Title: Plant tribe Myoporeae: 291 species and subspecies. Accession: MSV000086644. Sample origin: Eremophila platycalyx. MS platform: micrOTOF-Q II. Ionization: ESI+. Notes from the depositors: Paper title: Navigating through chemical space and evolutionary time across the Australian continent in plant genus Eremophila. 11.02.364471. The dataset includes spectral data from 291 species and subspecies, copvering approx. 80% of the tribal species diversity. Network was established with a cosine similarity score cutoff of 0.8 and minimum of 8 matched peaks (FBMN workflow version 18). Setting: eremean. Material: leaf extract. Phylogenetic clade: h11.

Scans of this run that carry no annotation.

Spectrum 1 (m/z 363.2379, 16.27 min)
Peak	Product m/z	Relative intensity
1	81.0699	999
2	83.0843	254
3	93.0699	212
4	95.0849	737
5	105.0712	194
6	107.0844	508
7	109.0650	646
8	109.1003	322
9	119.0849	229
10	121.1009	404
11	123.0798	182
12	123.1168	260
13	133.1019	294
14	135.1172	265
15	137.0946	318
16	145.0999	273
17	147.1146	305
18	149.1309	192
19	159.1173	256
20	161.1314	236
21	173.1322	234
22	201.1613	271

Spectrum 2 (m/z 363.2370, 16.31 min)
Peak	Product m/z	Relative intensity
1	79.0531	206
2	81.0695	999
3	83.0846	179
4	93.0713	249
5	95.0854	675
6	105.0693	280
7	107.0855	488
8	109.0639	609
9	109.1005	337
10	119.0853	253
11	121.0998	287
12	123.1159	256
13	131.0850	180
14	133.1007	333
15	135.1160	308
16	137.0965	330
17	145.1009	254
18	147.1162	281
19	159.1163	305
20	161.1326	274
21	173.1338	190
22	201.1631	309

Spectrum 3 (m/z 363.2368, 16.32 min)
Peak	Product m/z	Relative intensity
1	79.0544	158
2	81.0692	999
3	83.0849	188
4	93.0697	271
5	95.0859	615
6	105.0699	199
7	107.0851	336
8	109.0649	507
9	109.1013	245
10	119.0856	215
11	121.1012	250
12	123.1162	183
13	133.1010	262
14	135.1173	273
15	137.0961	328
16	145.1006	200
17	147.1167	268
18	149.1330	177
19	159.1163	201
20	161.1321	241
21	173.1309	176
22	201.1653	176

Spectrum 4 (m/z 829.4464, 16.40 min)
Peak	Product m/z	Relative intensity
1	151.1199	43
2	159.1205	41
3	163.1419	37
4	179.1413	42
5	201.1662	37
6	207.1380	40
7	227.1725	48
8	241.2049	50
9	259.2153	38
10	267.2110	82
11	268.2023	46
12	285.2183	193
13	301.2101	119
14	303.2313	999
15	304.2327	373
16	319.2759	35
17	405.2264	41
18	405.2742	36
19	423.2192	37
20	491.2194	63
21	491.2769	38
22	492.2270	35

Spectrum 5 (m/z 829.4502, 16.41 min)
Peak	Product m/z	Relative intensity
1	107.0852	31
2	123.1170	35
3	133.0964	31
4	135.1167	33
5	267.2089	42
6	285.2202	118
7	301.2153	117
8	303.2310	999
9	303.3428	31
10	304.2349	234
11	305.2278	42
12	405.2278	37
13	491.2316	59

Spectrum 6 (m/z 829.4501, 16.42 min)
Peak	Product m/z	Relative intensity
1	81.0730	33
2	123.1141	34
3	133.1028	37
4	257.2200	33
5	267.2086	73
6	285.2191	179
7	301.2173	123
8	303.2308	999
9	304.2346	289
10	405.2225	65
11	491.2346	52
12	492.2220	34

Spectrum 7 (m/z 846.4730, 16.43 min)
Peak	Product m/z	Relative intensity
1	127.1035	46
2	149.0972	72
3	173.1337	46
4	241.2084	42
5	245.2065	44
6	267.2088	61
7	285.2198	140
8	301.2162	221
9	302.2212	49
10	303.2319	999
11	304.2332	213
12	305.2437	53
13	319.2222	73
14	405.2292	205
15	407.2433	60
16	491.2387	159
17	509.2284	75
18	527.2377	50
19	528.2524	56
20	829.4734	82
21	830.5035	76
22	846.4783	69

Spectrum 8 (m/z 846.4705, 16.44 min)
Peak	Product m/z	Relative intensity
1	123.1179	52
2	267.2125	60
3	285.2224	142
4	301.2102	271
5	301.2571	48
6	303.2322	999
7	304.2344	244
8	305.2400	48
9	319.2256	100
10	405.2281	211
11	406.2184	57
12	406.2745	44
13	491.2263	232
14	509.2260	64
15	510.2297	59
16	527.2702	51
17	538.2988	57
18	811.4543	72
19	812.4493	97
20	813.5494	48
21	829.4516	161
22	830.4771	87

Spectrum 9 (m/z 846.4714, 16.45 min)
Peak	Product m/z	Relative intensity
1	71.0939	37
2	267.2090	43
3	285.2215	75
4	301.2105	190
5	303.2311	999
6	304.2322	206
7	305.2339	40
8	319.2233	43
9	387.2390	44
10	405.2238	145
11	405.2838	64
12	406.2290	44
13	491.2223	124
14	491.3485	52
15	492.2393	56
16	509.2174	39
17	527.2503	69
18	528.2383	40
19	629.4103	39
20	829.4690	120
21	830.4536	72
22	846.4631	72

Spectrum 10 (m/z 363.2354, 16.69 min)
Peak	Product m/z	Relative intensity
1	81.0680	999
2	83.0835	266
3	93.0707	321
4	95.0872	658
5	105.0688	530
6	107.0846	678
7	109.0648	359
8	109.1015	207
9	119.0852	468
10	121.0995	308
11	123.1174	255
12	131.0862	267
13	133.1001	639
14	135.1164	320
15	137.0945	291
16	145.1030	367
17	147.1164	253
18	159.1170	450
19	161.1335	332
20	173.1328	239
21	185.1339	224
22	187.1471	239

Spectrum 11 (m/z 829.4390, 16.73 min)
Peak	Product m/z	Relative intensity
1	161.1293	115
2	283.1962	76
3	285.2196	147
4	286.2229	63
5	301.2172	544
6	302.2181	94
7	303.2321	999
8	304.2307	174
9	319.2281	318
10	320.2252	106
11	389.2390	105
12	405.2294	67
13	406.2613	87
14	407.2321	188
15	423.2314	149
16	424.2701	69
17	723.4412	84
18	725.4529	767
19	725.6799	82
20	726.4647	502
21	727.4603	115
22	727.5317	73

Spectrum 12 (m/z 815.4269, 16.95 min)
Peak	Product m/z	Relative intensity
1	151.1237	56
2	229.1893	62
3	267.2129	134
4	285.2226	199
5	287.2080	455
6	288.1901	160
7	289.2108	131
8	302.2108	72
9	303.2329	999
10	304.2328	183
11	305.2032	104
12	306.1998	73
13	317.2807	63
14	391.2165	120
15	409.2286	138
16	410.2243	56
17	410.2881	90
18	496.2572	69
19	693.4191	68
20	711.4644	77
21	797.4494	66
22	798.4589	86

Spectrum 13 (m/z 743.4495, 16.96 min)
Peak	Product m/z	Relative intensity
1	135.1218	62
2	137.0950	62
3	191.1475	53
4	259.2028	76
5	265.2082	83
6	267.2129	90
7	271.2039	62
8	283.2014	116
9	285.2181	140
10	290.2188	53
11	301.2153	433
12	302.2202	100
13	303.2315	999
14	304.2349	310
15	319.2265	526
16	320.2228	110
17	337.2279	134
18	405.2243	119
19	406.2400	58
20	407.2419	135
21	707.4478	65
22	743.4385	89

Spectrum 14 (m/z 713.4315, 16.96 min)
Peak	Product m/z	Relative intensity
1	97.0981	56
2	109.0654	148
3	151.1728	55
4	161.1312	74
5	201.0903	61
6	235.1324	67
7	247.1635	53
8	265.2256	58
9	267.2047	111
10	285.2262	190
11	286.2343	52
12	303.2314	999
13	304.2344	242
14	393.2378	83

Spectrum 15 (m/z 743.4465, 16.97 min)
Peak	Product m/z	Relative intensity
1	121.0969	66
2	173.1303	72
3	225.1598	53
4	227.1771	47
5	255.2149	57
6	283.2106	97
7	285.2255	181
8	301.2127	426
9	302.2178	143
10	303.2309	999
11	304.2320	234
12	305.2389	67
13	319.2291	615
14	320.2229	126
15	337.2287	52
16	387.2285	46
17	405.2280	151
18	406.2309	57
19	407.2416	107
20	725.4612	65
21	726.4578	50
22	743.4552	66

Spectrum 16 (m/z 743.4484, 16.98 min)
Peak	Product m/z	Relative intensity
1	109.1005	72
2	123.1173	70
3	135.1122	89
4	137.1044	79
5	161.1312	82
6	163.1149	78
7	255.2044	89
8	267.2098	120
9	268.2166	70
10	283.2097	125
11	285.2187	158
12	301.2164	583
13	302.2224	158
14	303.2292	999
15	304.2353	271
16	319.2273	635
17	320.2318	141
18	337.2385	133
19	387.2127	70
20	405.2237	139
21	407.2317	125
22	725.4612	105

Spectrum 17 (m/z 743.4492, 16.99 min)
Peak	Product m/z	Relative intensity
1	109.0626	66
2	123.1159	64
3	135.1172	96
4	147.1145	84
5	151.1173	65
6	255.2090	75
7	265.1921	56
8	267.2072	86
9	283.2038	100
10	285.2235	127
11	289.2141	85
12	301.2176	486
13	302.2203	133
14	303.2307	999
15	304.2338	255
16	305.2329	85
17	319.2279	701
18	320.2307	150
19	337.2394	101
20	405.2312	122
21	407.2373	111
22	725.4514	89

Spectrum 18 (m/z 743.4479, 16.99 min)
Peak	Product m/z	Relative intensity
1	81.0728	57
2	121.1018	56
3	123.1173	62
4	131.0844	59
5	135.1194	105
6	147.1168	57
7	159.1137	70
8	255.2220	61
9	267.2105	58
10	283.2047	100
11	285.2186	192
12	289.2153	59
13	301.2158	521
14	302.2127	162
15	303.2307	999
16	304.2348	249
17	319.2273	658
18	320.2262	191
19	337.2322	94
20	405.2288	190
21	406.2297	64
22	407.2371	83

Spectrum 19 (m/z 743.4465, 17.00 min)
Peak	Product m/z	Relative intensity
1	123.1148	58
2	133.0981	55
3	255.2083	62
4	265.1939	58
5	267.2158	81
6	273.2182	91
7	283.2045	176
8	285.2194	112
9	285.2606	57
10	286.2149	64
11	301.2175	446
12	302.2183	142
13	303.2305	999
14	304.2344	273
15	319.2282	758
16	320.2325	137
17	337.2335	79
18	405.2246	207
19	405.3088	67
20	406.2281	73
21	407.2339	75
22	725.4518	69

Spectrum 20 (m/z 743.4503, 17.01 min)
Peak	Product m/z	Relative intensity
1	123.0760	58
2	123.1156	61
3	135.1168	81
4	147.1216	67
5	161.1293	78
6	177.1634	63
7	255.2110	64
8	255.2521	56
9	273.2215	63
10	283.2086	128
11	285.2208	194
12	289.2162	69
13	301.2212	550
14	302.2215	113
15	303.2332	999
16	304.2375	219
17	319.2261	766
18	320.2307	193
19	337.2402	143
20	405.2262	125
21	407.2416	58
22	726.4726	59

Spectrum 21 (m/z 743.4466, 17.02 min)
Peak	Product m/z	Relative intensity
1	95.0872	63
2	107.0833	63
3	121.1000	63
4	123.1143	81
5	135.1138	110
6	159.1195	58
7	163.1533	76
8	255.2012	72
9	261.2119	74
10	267.2076	141
11	283.2065	122
12	285.2211	185
13	301.2197	422
14	302.2193	110
15	303.2316	999
16	304.2324	234
17	319.2285	768
18	320.2269	107
19	337.2364	111
20	405.2319	210
21	407.2450	80
22	725.4747	64

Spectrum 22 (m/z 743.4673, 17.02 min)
Peak	Product m/z	Relative intensity
1	121.0938	63
2	135.1162	63
3	255.2043	62
4	267.2000	79
5	283.2011	134
6	285.2204	169
7	285.2617	88
8	289.2083	56
9	301.2169	430
10	302.2190	156
11	303.2311	999
12	304.2353	198
13	319.2263	653
14	320.2284	167
15	337.2237	85
16	338.2541	56
17	387.2144	61
18	405.2304	130
19	405.2855	60
20	406.2502	63
21	407.2359	75
22	743.4662	66

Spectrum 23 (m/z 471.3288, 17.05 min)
Peak	Product m/z	Relative intensity
1	109.1011	75
2	121.0980	88
3	161.1397	71
4	175.1505	75
5	189.1607	106
6	193.1595	63
7	195.0992	50
8	205.1599	81
9	217.1533	116
10	218.1567	53
11	219.1709	83
12	231.1792	76
13	235.1673	999
14	236.1732	173
15	249.1936	76
16	366.2908	58
17	407.3276	93
18	408.3797	52
19	425.3396	114
20	453.3317	127
21	455.3017	69
22	471.3274	69

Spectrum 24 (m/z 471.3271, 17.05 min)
Peak	Product m/z	Relative intensity
1	95.0826	76
2	109.1029	116
3	121.1015	61
4	135.1251	90
5	161.1293	62
6	163.1726	71
7	177.1693	70
8	187.1490	84
9	189.1675	97
10	191.1748	96
11	192.1793	68
12	203.1735	82
13	207.1746	113
14	217.1715	64
15	235.1665	999
16	236.1711	220
17	249.1768	68
18	425.3425	136
19	435.3311	62
20	453.3241	93
21	454.3159	61
22	455.3148	103

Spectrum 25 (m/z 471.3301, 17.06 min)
Peak	Product m/z	Relative intensity
1	93.0734	47
2	107.0839	97
3	109.1001	54
4	119.0847	47
5	121.1059	48
6	149.1383	62
7	163.1573	56
8	173.1341	56
9	175.1476	110
10	177.1611	43
11	191.1783	65
12	203.1825	100
13	205.1708	51
14	217.1523	43
15	235.1702	999
16	236.1691	122
17	389.3333	49
18	407.3440	47
19	425.3419	125
20	427.3524	54
21	435.3196	45
22	453.3140	73

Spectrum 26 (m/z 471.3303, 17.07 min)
Peak	Product m/z	Relative intensity
1	95.0831	48
2	107.0696	33
3	119.0881	79
4	161.1343	33
5	175.1444	50
6	177.1609	38
7	187.1461	49
8	189.1640	46
9	191.1791	87
10	192.1800	34
11	203.1896	45
12	217.1589	162
13	235.1688	999
14	236.1756	159
15	249.1778	40
16	407.3337	62
17	408.3467	38
18	425.3394	90
19	426.3384	59
20	427.3068	39
21	453.3448	34
22	455.3188	43

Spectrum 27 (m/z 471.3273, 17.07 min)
Peak	Product m/z	Relative intensity
1	81.0677	35
2	97.1150	45
3	119.0864	35
4	123.1184	39
5	149.1345	44
6	163.1500	37
7	175.1491	41
8	189.1597	54
9	191.1762	102
10	192.1896	46
11	193.1692	44
12	203.1792	42
13	205.1604	79
14	217.1518	56
15	235.1697	999
16	236.1738	158
17	237.1694	40
18	407.3262	53
19	408.3343	74
20	425.3393	70
21	425.4148	34
22	453.3299	66

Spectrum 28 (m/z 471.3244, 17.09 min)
Peak	Product m/z	Relative intensity
1	105.0684	33
2	109.0992	51
3	121.1004	36
4	149.1322	66
5	161.1316	33
6	163.1406	46
7	175.1431	81
8	187.1444	35
9	189.1672	48
10	191.1817	118
11	201.1609	58
12	203.1762	33
13	205.1531	43
14	217.1602	66
15	235.1668	999
16	236.1748	197
17	237.1849	36
18	407.3315	49
19	425.3365	66
20	435.3199	33
21	453.3567	58

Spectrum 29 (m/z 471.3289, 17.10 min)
Peak	Product m/z	Relative intensity
1	81.0685	53
2	133.0983	33
3	135.1176	52
4	147.1179	32
5	163.1400	33
6	175.1454	82
7	188.1517	35
8	189.1643	50
9	191.1824	100
10	192.1688	33
11	203.1799	46
12	217.1794	37
13	233.1801	52
14	235.1690	999
15	236.1722	179
16	237.1684	44
17	263.2076	36
18	407.3395	40
19	425.3460	119
20	425.4225	36
21	435.3284	40
22	453.3362	68

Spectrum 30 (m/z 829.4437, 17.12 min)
Peak	Product m/z	Relative intensity
1	145.0929	47
2	267.2129	56
3	283.2012	96
4	285.2236	117
5	301.2108	716
6	301.2669	116
7	302.2179	148
8	303.2319	999
9	304.2361	189
10	305.2149	67
11	319.2241	121
12	332.3796	51
13	387.2182	51
14	405.2165	105
15	406.2418	55
16	407.2446	54
17	423.2376	76
18	491.2137	113
19	725.4532	238
20	726.4491	108
21	726.6566	48
22	795.4404	56

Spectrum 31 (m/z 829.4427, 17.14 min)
Peak	Product m/z	Relative intensity
1	135.1175	39
2	161.1291	52
3	267.2107	43
4	283.2049	57
5	285.2211	146
6	301.2155	563
7	302.2173	128
8	303.2299	999
9	304.2389	133
10	319.2239	65
11	387.2172	40
12	388.2218	36
13	405.2264	102
14	405.2866	35
15	407.2363	70
16	423.2266	30
17	491.2338	66
18	707.4311	52
19	725.4587	129
20	726.4695	63

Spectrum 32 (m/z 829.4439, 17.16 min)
Peak	Product m/z	Relative intensity
1	135.1161	35
2	257.2280	31
3	267.2093	57
4	283.2061	120
5	284.2164	30
6	285.2224	177
7	301.2151	738
8	302.2186	166
9	303.2309	999
10	304.2344	235
11	319.2249	69
12	387.2140	78
13	405.2301	107
14	406.2225	38
15	407.2390	69
16	423.2260	31
17	491.2197	51
18	725.4719	46

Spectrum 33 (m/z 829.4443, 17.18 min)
Peak	Product m/z	Relative intensity
1	267.2112	55
2	283.2058	135
3	284.2075	38
4	285.2222	134
5	286.2230	37
6	301.2152	693
7	302.2195	160
8	303.2304	999
9	304.2369	200
10	319.2222	66
11	387.2115	85
12	388.2177	32
13	405.2244	76
14	407.2410	81
15	491.2239	56

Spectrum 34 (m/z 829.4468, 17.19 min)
Peak	Product m/z	Relative intensity
1	257.2240	31
2	267.2140	62
3	283.2058	135
4	284.2086	34
5	285.2198	105
6	286.2230	30
7	301.2163	694
8	302.2174	142
9	303.2315	999
10	304.2350	196
11	319.2270	48
12	387.2148	110
13	405.2279	87
14	407.2413	44
15	491.2321	50
16	707.4468	31
17	725.4558	43

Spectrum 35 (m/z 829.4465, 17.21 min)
Peak	Product m/z	Relative intensity
1	135.1155	48
2	161.1317	40
3	267.2091	79
4	283.2055	116
5	285.2208	140
6	286.2240	38
7	301.2142	646
8	302.2183	117
9	303.2301	999
10	304.2348	190
11	319.2252	51
12	387.2132	63
13	405.2203	74
14	406.2282	41
15	407.2414	46
16	491.2204	48
17	725.4622	44

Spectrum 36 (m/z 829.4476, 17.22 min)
Peak	Product m/z	Relative intensity
1	267.2105	61
2	283.2030	140
3	285.2213	113
4	301.2150	678
5	302.2191	155
6	303.2312	999
7	304.2365	214
8	319.2269	55
9	387.2162	87
10	405.2280	105
11	407.2411	56
12	491.2200	57
13	725.4493	39

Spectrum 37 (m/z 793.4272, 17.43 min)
Peak	Product m/z	Relative intensity
1	123.1335	66
2	135.1184	86
3	161.1465	69
4	215.2000	60
5	255.2110	104
6	267.2027	102
7	273.2159	120
8	285.2213	175
9	286.2134	97
10	301.2171	92
11	303.2304	999
12	304.2332	164
13	305.1909	73
14	305.2503	70
15	321.2794	65
16	351.2088	147
17	367.2630	68
18	369.2013	295
19	370.2001	96
20	671.4221	96
21	672.4766	66
22	689.4289	106

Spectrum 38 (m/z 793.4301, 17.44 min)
Peak	Product m/z	Relative intensity
1	123.1177	79
2	133.0982	83
3	135.1114	91
4	151.1102	101
5	161.1301	80
6	175.1477	109
7	227.1785	121
8	267.2053	143
9	273.2288	117
10	285.2193	257
11	286.2200	75
12	301.2190	175
13	303.2303	999
14	304.2346	135
15	307.1786	74
16	351.1836	145
17	369.2067	230
18	370.2027	130
19	671.4466	90
20	689.4093	92
21	689.4546	92
22	690.4378	106

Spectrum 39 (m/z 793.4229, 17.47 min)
Peak	Product m/z	Relative intensity
1	121.1004	118
2	135.1132	140
3	171.1273	86
4	229.1656	66
5	255.2066	85
6	257.2267	103
7	267.2169	116
8	268.2015	82
9	273.2223	77
10	283.2026	88
11	285.2197	287
12	301.2087	87
13	303.2327	999
14	304.2375	175
15	321.2540	76
16	351.1934	141
17	352.1951	106
18	369.2008	433
19	370.2043	106
20	671.5302	71
21	672.4351	76
22	689.4456	188

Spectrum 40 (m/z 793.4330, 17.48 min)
Peak	Product m/z	Relative intensity
1	121.1007	56
2	123.1143	66
3	161.1292	56
4	179.1431	58
5	213.1626	60
6	245.1881	59
7	247.1842	56
8	265.1917	65
9	267.2084	131
10	285.2175	219
11	301.2344	78
12	303.2302	999
13	304.2343	179
14	321.2404	82
15	325.2112	67
16	351.1935	112
17	369.2043	211
18	370.2033	82
19	671.4352	71
20	672.4277	71
21	689.4541	59
22	690.5922	66

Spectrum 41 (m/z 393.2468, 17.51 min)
Peak	Product m/z	Relative intensity
1	81.0703	821
2	93.0716	521
3	95.0856	999
4	105.0679	302
5	107.0847	706
6	109.1011	878
7	119.0834	395
8	121.0999	817
9	123.1173	409
10	133.1000	373
11	135.1178	426
12	137.1332	275
13	145.1039	266
14	147.1171	452
15	149.1316	434
16	159.1150	208
17	161.1311	392
18	163.1484	368
19	173.1308	218
20	175.1467	389
21	215.1802	380
22	271.2425	300

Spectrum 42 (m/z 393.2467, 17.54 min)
Peak	Product m/z	Relative intensity
1	69.0696	187
2	81.0697	674
3	83.0854	191
4	93.0698	470
5	95.0856	999
6	105.0703	299
7	107.0855	583
8	109.1011	684
9	119.0855	284
10	121.1006	664
11	123.1168	378
12	133.1015	287
13	135.1165	549
14	147.1176	374
15	149.1321	475
16	159.1158	263
17	161.1324	323
18	163.1468	333
19	175.1471	247
20	189.1629	204
21	215.1796	270
22	271.2416	199

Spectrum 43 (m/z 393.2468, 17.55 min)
Peak	Product m/z	Relative intensity
1	67.0539	185
2	81.0696	798
3	93.0701	453
4	95.0859	999
5	105.0691	273
6	107.0851	716
7	109.1005	760
8	119.0844	342
9	121.1007	745
10	123.1171	472
11	133.1008	303
12	135.1171	520
13	145.1017	188
14	147.1163	426
15	149.1329	483
16	159.1158	250
17	161.1318	385
18	163.1477	350
19	175.1484	221
20	201.1646	244
21	215.1812	329
22	271.2413	246

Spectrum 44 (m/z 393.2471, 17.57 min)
Peak	Product m/z	Relative intensity
1	67.0540	209
2	81.0691	772
3	83.0846	207
4	93.0698	412
5	95.0854	999
6	105.0700	263
7	107.0847	584
8	109.1007	712
9	119.0851	325
10	121.1010	749
11	123.1164	558
12	133.1009	365
13	135.1163	490
14	147.1167	469
15	149.1322	494
16	159.1163	226
17	161.1319	332
18	163.1478	282
19	175.1470	259
20	189.1651	183
21	215.1786	263
22	271.2433	227

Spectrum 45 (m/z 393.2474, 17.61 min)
Peak	Product m/z	Relative intensity
1	69.0700	193
2	81.0699	854
3	83.0844	206
4	93.0696	477
5	95.0857	999
6	105.0704	351
7	107.0856	692
8	109.1014	691
9	119.0855	331
10	121.1008	744
11	123.1176	533
12	133.1003	289
13	135.1167	494
14	145.1006	205
15	147.1165	438
16	149.1321	549
17	159.1183	189
18	161.1314	339
19	163.1480	328
20	175.1483	269
21	201.1631	282
22	215.1808	273

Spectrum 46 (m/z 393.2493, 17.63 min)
Peak	Product m/z	Relative intensity
1	69.0694	224
2	81.0699	763
3	93.0702	359
4	95.0850	999
5	105.0688	273
6	107.0855	693
7	109.1008	794
8	119.0844	370
9	121.1019	666
10	123.1160	486
11	133.1016	360
12	135.1164	505
13	137.1288	211
14	145.1021	193
15	147.1159	477
16	149.1316	444
17	159.1147	228
18	161.1311	274
19	163.1483	308
20	175.1467	285
21	215.1781	280
22	271.2401	232

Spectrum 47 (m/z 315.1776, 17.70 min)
Peak	Product m/z	Relative intensity
1	67.0554	196
2	69.0687	58
3	81.0699	59
4	109.1007	999
5	110.1047	57
6	131.1058	45
7	163.0925	35
8	187.0806	36
9	189.0925	52
10	191.0932	32
11	207.1005	165
12	229.1136	36
13	231.1007	109

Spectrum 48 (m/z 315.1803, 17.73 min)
Peak	Product m/z	Relative intensity
1	67.0543	212
2	69.0696	31
3	81.0690	57
4	109.1008	999
5	110.1025	71
6	189.0901	49
7	207.1005	164
8	231.1010	48

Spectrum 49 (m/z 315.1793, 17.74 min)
Peak	Product m/z	Relative intensity
1	67.0549	178
2	81.0697	58
3	109.1004	999
4	110.1062	77
5	189.0904	56
6	207.1019	138
7	231.1030	45

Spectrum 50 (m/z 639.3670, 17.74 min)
Peak	Product m/z	Relative intensity
1	107.0850	92
2	163.1503	62
3	165.0934	59
4	173.1284	80
5	187.1553	58
6	203.1581	69
7	227.1754	97
8	233.1654	75
9	267.2192	59
10	285.2202	185
11	286.2346	66
12	303.2294	999
13	303.3244	70
14	304.2368	229
15	407.2513	111
16	408.2426	105
17	459.3211	59
18	477.3335	58
19	517.3633	120
20	535.3823	117
21	536.3889	125
22	621.3759	58

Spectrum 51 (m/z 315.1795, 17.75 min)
Peak	Product m/z	Relative intensity
1	67.0548	146
2	81.0685	53
3	109.1013	999
4	110.1043	89
5	189.0904	74
6	207.1007	170
7	231.1170	60

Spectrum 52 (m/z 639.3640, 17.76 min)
Peak	Product m/z	Relative intensity
1	107.0856	80
2	109.0993	89
3	123.1134	88
4	147.1127	86
5	159.1143	74
6	175.1440	75
7	179.1436	82
8	215.1335	93
9	233.1577	136
10	258.2272	88
11	267.2101	104
12	285.2188	216
13	286.2159	75
14	303.2288	999
15	304.2307	207
16	325.2469	87
17	407.2343	212
18	499.3479	78
19	517.3563	164
20	518.3576	114
21	535.3742	210
22	536.4106	90

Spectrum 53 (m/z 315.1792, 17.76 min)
Peak	Product m/z	Relative intensity
1	67.0544	155
2	81.0702	71
3	109.1012	999
4	110.1063	92
5	189.0875	75
6	207.1023	122
7	231.0982	36

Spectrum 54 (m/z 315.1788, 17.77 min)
Peak	Product m/z	Relative intensity
1	67.0540	145
2	69.0683	37
3	81.0692	55
4	109.1006	999
5	110.1037	60
6	189.0865	73
7	207.1011	133
8	231.1042	49

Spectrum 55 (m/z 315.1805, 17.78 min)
Peak	Product m/z	Relative intensity
1	67.0545	181
2	81.0707	65
3	109.1009	999
4	110.1046	106
5	161.0941	39
6	189.0930	39
7	207.1022	147
8	231.1015	40

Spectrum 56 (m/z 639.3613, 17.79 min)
Peak	Product m/z	Relative intensity
1	107.0870	108
2	123.1152	71
3	133.1062	67
4	147.1145	67
5	159.1168	74
6	175.1434	69
7	203.1332	71
8	233.1525	135
9	259.2031	126
10	267.2104	168
11	285.2131	98
12	286.2343	102
13	303.2305	999
14	304.2274	160
15	364.2487	69
16	371.2323	78
17	389.2389	75
18	407.2492	159
19	407.2936	109
20	408.2504	71
21	517.3769	98
22	535.3704	93

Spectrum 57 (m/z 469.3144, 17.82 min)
Peak	Product m/z	Relative intensity
1	67.0479	61
2	124.1125	65
3	125.0915	63
4	147.1052	65
5	161.1524	88
6	163.1503	71
7	175.1461	85
8	189.1617	194
9	203.1420	94
10	205.1580	148
11	207.1703	165
12	207.2124	181
13	208.1827	82
14	213.1607	81
15	219.1805	73
16	221.1504	69
17	233.1524	999
18	234.1551	67
19	235.1678	62
20	405.3171	94
21	423.3209	274
22	424.3914	64

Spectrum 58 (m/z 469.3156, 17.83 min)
Peak	Product m/z	Relative intensity
1	109.0989	100
2	121.1024	125
3	175.1502	129
4	177.1624	73
5	187.1453	145
6	189.1681	210
7	191.1210	83
8	205.1603	210
9	207.1768	221
10	219.1236	76
11	219.1684	82
12	228.1961	63
13	231.1717	93
14	233.1544	999
15	234.1525	125
16	235.1676	90
17	243.2175	77
18	405.3156	84
19	423.3345	220
20	424.3249	100
21	425.3186	103
22	451.3012	68

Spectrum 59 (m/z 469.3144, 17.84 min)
Peak	Product m/z	Relative intensity
1	95.0836	92
2	109.1017	86
3	121.1001	63
4	135.1187	117
5	163.1273	66
6	175.1454	220
7	177.1652	95
8	179.1386	74
9	187.1472	75
10	189.1655	179
11	205.1556	162
12	207.1748	220
13	217.1548	79
14	221.1581	63
15	231.1737	67
16	233.1511	999
17	234.1534	177
18	235.1738	77
19	405.3188	73
20	423.3303	236
21	424.3422	69
22	451.3037	89

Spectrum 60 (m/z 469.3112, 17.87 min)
Peak	Product m/z	Relative intensity
1	109.1089	87
2	121.1022	80
3	123.1135	73
4	135.1210	87
5	165.1303	64
6	175.1483	115
7	177.1589	97
8	187.1502	72
9	189.1603	138
10	201.1639	144
11	205.1565	138
12	207.1749	264
13	208.1741	68
14	219.1360	134
15	233.1519	999
16	234.1565	199
17	235.1795	98
18	405.3157	144
19	406.3283	76
20	423.3280	160
21	424.3219	126
22	451.3155	155
